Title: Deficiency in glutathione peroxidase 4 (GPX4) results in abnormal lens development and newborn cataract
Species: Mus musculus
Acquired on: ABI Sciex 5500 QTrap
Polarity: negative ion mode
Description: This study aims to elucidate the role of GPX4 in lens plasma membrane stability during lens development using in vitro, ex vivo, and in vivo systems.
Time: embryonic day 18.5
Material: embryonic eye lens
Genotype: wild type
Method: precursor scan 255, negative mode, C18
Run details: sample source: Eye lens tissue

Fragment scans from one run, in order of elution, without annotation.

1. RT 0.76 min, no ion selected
315.00 100
330.00 71
342.43 95
358.36 24
379.57 48
418.29 57
424.75 52
468.60 29
488.60 33
878.80 19

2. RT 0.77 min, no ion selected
379.20 80
418.80 80
515.15 100

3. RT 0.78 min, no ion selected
338.00 22
360.43 56
383.82 100
405.00 22
552.00 83
595.80 22

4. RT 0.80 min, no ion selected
302.64 23
321.00 73
358.29 14
369.18 45
379.47 100
384.60 27
400.00 18
403.00 27
532.71 55
775.67 64

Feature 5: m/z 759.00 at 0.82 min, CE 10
406.93 33
466.96 45
494.92 41
530.92 35
534.90 52
554.88 46
674.86 41
718.86 35
738.91 51
758.84 100

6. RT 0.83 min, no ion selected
318.60 43
341.00 64
358.95 93
405.67 100
413.00 29
419.18 71

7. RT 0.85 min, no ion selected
301.25 67
339.40 50
364.00 67
397.46 75
459.86 100
544.00 75

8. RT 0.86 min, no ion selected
359.50 100
377.40 46
398.15 77
402.45 62
419.29 23
424.65 100
448.29 23
534.15 38
571.50 15
778.15 77

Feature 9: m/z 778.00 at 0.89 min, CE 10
400.97 19
460.95 20
467.95 48
485.91 26
487.89 33
553.89 33
737.91 24
757.86 40
759.85 20
777.89 100

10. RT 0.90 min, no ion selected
301.83 36
314.43 24
320.90 38
343.00 36
355.00 19
359.25 76
383.00 100
425.25 21
446.71 14

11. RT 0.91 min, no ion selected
340.12 100
378.36 38
413.36 38
424.43 77
439.00 62
491.71 23
532.85 85
576.20 31

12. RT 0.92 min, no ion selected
314.80 10
334.64 13
339.00 100
358.64 44
367.40 15
378.91 46
396.50 18
416.75 21
463.80 10
